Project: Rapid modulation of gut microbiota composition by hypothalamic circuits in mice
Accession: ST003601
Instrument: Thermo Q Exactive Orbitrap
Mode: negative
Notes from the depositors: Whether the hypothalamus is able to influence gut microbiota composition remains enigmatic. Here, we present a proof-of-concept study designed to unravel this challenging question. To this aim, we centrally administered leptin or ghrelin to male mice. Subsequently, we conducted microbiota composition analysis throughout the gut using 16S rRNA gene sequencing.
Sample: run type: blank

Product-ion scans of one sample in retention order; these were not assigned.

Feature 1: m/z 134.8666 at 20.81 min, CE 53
```text
64.9777:114
65.0146:543
66.0100:277
89.0255:225
92.0261:1000
114.8449:148
134.8672:940
```

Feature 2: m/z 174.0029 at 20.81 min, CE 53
```text
52.5828:117
53.3417:127
61.9883:1000
67.5752:135
100.6934:161
116.2331:141
149.5064:145
```

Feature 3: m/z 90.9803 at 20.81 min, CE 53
```text
56.0523:851
56.8085:741
59.1432:733
59.6232:973
59.9855:1000
60.1022:792
62.7081:791
65.5538:955
65.7217:847
66.6794:814
86.6982:947
```

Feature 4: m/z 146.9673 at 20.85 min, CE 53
```text
61.9883:1000
```

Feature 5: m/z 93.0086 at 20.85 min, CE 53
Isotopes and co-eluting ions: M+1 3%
```text
63.2232:748
65.0144:1000
72.5679:992
75.5616:828
79.7719:782
80.3693:781
```

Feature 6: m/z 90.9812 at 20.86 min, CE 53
```text
61.6434:925
63.2467:1000
```

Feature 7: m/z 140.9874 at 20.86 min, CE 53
```text
52.7206:669
53.9416:704
69.6482:904
70.2634:888
120.2574:1000
128.2695:857
129.5311:999
```

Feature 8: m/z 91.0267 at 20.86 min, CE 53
```text
59.3643:875
69.0871:1000
```

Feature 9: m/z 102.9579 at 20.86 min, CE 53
```text
51.3133:476
53.3073:473
59.0781:607
73.8268:581
91.9895:1000
```

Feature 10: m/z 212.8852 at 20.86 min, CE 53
```text
61.9884:659
74.0210:223
91.9917:367
120.9003:1000
133.0192:250
```

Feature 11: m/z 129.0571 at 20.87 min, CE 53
```text
67.0535:259
71.0391:263
84.9439:1000
91.9930:359
```

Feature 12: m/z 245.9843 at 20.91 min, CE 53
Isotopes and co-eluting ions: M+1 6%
```text
61.9883:1000
68.9605:19
74.0674:18
131.8278:22
```

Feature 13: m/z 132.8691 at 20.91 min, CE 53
```text
55.2307:92
68.9962:285
83.1546:114
132.8694:1000
```

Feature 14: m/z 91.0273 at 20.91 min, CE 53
```text
50.0156:1000
50.0765:639
53.0662:747
53.0690:780
54.0844:806
56.9971:848
64.0369:901
65.0538:808
74.8964:864
75.9939:947
77.9645:997
81.0366:974
```

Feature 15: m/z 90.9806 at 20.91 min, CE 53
```text
50.9219:821
60.6291:1000
69.6281:924
74.9639:904
```

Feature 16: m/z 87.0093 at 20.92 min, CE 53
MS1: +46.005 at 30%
```text
50.7067:980
51.5786:904
78.2983:982
79.3408:1000
79.5815:980
```

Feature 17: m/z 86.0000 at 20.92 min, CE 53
```text
50.4442:307
55.6767:334
56.5243:287
64.6634:322
66.8247:349
70.0059:284
77.4715:331
86.0005:1000
```

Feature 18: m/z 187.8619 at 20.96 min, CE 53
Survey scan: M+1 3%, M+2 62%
```text
61.9883:1000
141.8695:574
159.8801:398
160.0169:11
187.8616:50
```

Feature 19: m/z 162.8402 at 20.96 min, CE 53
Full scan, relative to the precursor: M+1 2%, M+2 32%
```text
61.9883:153
71.8908:35
91.9898:73
161.0924:40
162.8406:1000
```

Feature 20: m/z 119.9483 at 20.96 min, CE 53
```text
61.9883:1000
64.8795:46
71.3796:50
91.9893:89
101.1997:48
106.7231:51
106.8431:54
```

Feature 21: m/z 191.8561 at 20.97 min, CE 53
```text
59.0667:34
61.9883:1000
82.9907:32
91.9912:74
145.8634:209
163.8742:147
```

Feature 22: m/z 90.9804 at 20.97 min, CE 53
```text
61.2446:1000
62.4144:984
68.8021:896
69.6710:939
```

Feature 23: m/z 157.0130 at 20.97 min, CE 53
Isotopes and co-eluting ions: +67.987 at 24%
```text
86.9683:521
89.0254:1000
91.9883:655
91.9937:850
```

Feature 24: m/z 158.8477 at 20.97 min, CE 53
```text
51.0084:344
59.9071:506
74.0090:415
91.9900:639
111.9678:424
158.8477:1000
```

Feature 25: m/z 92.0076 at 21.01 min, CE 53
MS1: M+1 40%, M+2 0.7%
```text
56.4005:819
61.0265:872
62.3772:866
73.1961:892
73.9371:1000
```

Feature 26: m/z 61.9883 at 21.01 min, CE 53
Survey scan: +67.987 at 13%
```text
61.9883:1000
```

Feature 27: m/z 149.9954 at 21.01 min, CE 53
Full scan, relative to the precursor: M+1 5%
```text
63.7377:783
65.3188:721
91.4300:902
116.6119:837
119.5022:1000
136.4944:858
```

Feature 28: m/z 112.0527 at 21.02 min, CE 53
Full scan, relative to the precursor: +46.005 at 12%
```text
58.2613:134
58.6106:128
60.5807:136
65.0510:154
71.5796:159
108.7455:147
112.0533:1000
```

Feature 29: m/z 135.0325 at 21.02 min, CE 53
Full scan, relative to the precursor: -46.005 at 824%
```text
59.0441:92
65.0146:445
76.0355:102
80.0976:106
84.9735:94
89.0252:288
92.0262:1000
100.9134:107
135.0324:559
```

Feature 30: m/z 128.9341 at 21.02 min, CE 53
```text
54.0136:234
73.9402:226
78.0417:202
84.9438:1000
91.9923:280
100.0385:239
```

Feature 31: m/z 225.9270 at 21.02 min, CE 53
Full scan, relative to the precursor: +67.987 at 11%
```text
61.9883:1000
68.9803:64
98.0688:54
102.0697:51
110.8977:50
225.9267:66
```

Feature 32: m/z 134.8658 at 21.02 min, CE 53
```text
63.0121:97
65.0146:333
66.0098:204
89.0253:390
92.0263:904
134.8666:1000
```

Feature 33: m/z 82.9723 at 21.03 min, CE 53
```text
55.1720:709
56.0127:767
56.5035:717
57.1909:710
58.6723:783
64.6073:1000
71.9658:879
```

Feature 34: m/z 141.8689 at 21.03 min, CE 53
```text
70.3316:810
74.1202:785
74.3137:917
80.6539:847
81.9852:1000
86.5177:977
94.0624:879
134.7769:867
```

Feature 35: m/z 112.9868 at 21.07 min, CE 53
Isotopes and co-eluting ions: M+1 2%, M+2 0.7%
```text
58.7966:15
60.6529:15
68.9959:1000
79.6545:19
91.9902:28
112.9871:32
```

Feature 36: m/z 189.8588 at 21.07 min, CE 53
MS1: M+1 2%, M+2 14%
```text
61.9884:1000
91.9925:22
141.8697:13
143.8665:586
149.9234:13
161.8770:380
189.8597:85
```

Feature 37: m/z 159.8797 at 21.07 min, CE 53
```text
54.1420:135
61.9882:1000
70.3092:157
83.5474:165
86.7079:184
89.3353:162
113.5157:190
141.8696:730
159.8801:698
```

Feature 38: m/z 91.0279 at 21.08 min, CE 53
```text
53.3262:863
58.5548:889
59.7848:943
63.2485:843
68.0901:1000
```

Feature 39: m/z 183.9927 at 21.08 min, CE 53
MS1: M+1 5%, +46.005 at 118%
```text
57.0840:87
57.9757:211
68.9959:1000
69.9959:101
69.9993:555
91.8584:101
91.9908:107
100.9569:103
112.9870:114
113.9903:192
165.9373:122
```

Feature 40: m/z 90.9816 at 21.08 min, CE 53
```text
50.5795:990
73.0028:1000
```

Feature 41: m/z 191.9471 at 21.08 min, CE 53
```text
53.0773:30
61.9883:1000
78.9188:35
91.9928:77
145.8640:210
163.8743:197
```

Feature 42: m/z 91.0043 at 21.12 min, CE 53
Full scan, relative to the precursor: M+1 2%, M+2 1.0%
```text
59.5618:885
60.1258:837
69.3225:948
74.6081:1000
```

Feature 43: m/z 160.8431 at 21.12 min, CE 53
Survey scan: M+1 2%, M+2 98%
```text
52.0067:22
91.9903:39
142.0606:29
156.8678:29
160.8434:1000
```

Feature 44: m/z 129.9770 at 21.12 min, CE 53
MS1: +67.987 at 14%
```text
59.3356:27
61.9883:1000
62.7023:30
81.9794:31
92.5160:33
104.0917:33
122.2906:34
```

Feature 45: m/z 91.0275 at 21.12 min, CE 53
```text
64.6539:987
74.2517:951
80.0359:973
86.0410:1000
```

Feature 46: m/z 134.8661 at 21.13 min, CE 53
```text
65.0147:358
65.0758:96
66.0097:123
89.0253:368
92.0264:1000
106.0302:132
134.8670:806
```

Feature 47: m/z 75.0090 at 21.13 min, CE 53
```text
65.6702:94
75.0090:1000
```

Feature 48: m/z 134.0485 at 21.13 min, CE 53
```text
89.8850:179
103.9029:195
107.0375:319
134.0490:1000
```

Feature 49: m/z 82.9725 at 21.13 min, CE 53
```text
51.0935:756
57.6015:903
65.5613:917
65.7065:1000
```

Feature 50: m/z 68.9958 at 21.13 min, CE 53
```text
54.3221:933
58.2547:1000
```

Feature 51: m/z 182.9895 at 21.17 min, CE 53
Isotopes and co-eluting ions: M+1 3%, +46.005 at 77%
```text
68.9958:1000
112.9871:232
```

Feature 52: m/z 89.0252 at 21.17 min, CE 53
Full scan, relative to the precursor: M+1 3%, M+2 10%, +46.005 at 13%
```text
57.4602:21
60.5477:23
64.0321:21
71.0141:25
89.0251:1000
```

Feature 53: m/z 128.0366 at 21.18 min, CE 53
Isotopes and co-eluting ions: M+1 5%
```text
50.6337:46
52.1362:54
62.8979:55
69.5232:65
91.9917:145
104.6515:64
108.4067:58
128.0369:1000
```

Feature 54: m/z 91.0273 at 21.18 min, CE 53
```text
59.3678:889
72.8933:962
76.0235:1000
```

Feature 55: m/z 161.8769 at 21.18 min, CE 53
```text
73.0767:266
77.9869:249
143.8668:1000
161.8773:531
```

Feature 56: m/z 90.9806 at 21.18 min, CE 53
```text
51.8183:771
61.6419:1000
65.3846:831
79.6295:786
87.3099:938
```

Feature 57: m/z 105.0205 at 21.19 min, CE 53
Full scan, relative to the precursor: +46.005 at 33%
```text
54.7020:114
59.0138:1000
72.3719:133
78.3694:138
```

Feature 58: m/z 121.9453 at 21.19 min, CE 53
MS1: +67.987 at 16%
```text
59.0585:148
61.9884:1000
94.0305:160
114.9600:169
```

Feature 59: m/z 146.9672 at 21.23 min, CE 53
```text
61.9883:1000
```

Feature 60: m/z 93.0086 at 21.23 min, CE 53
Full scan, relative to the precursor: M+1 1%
```text
53.4466:896
56.9147:954
65.0148:1000
```
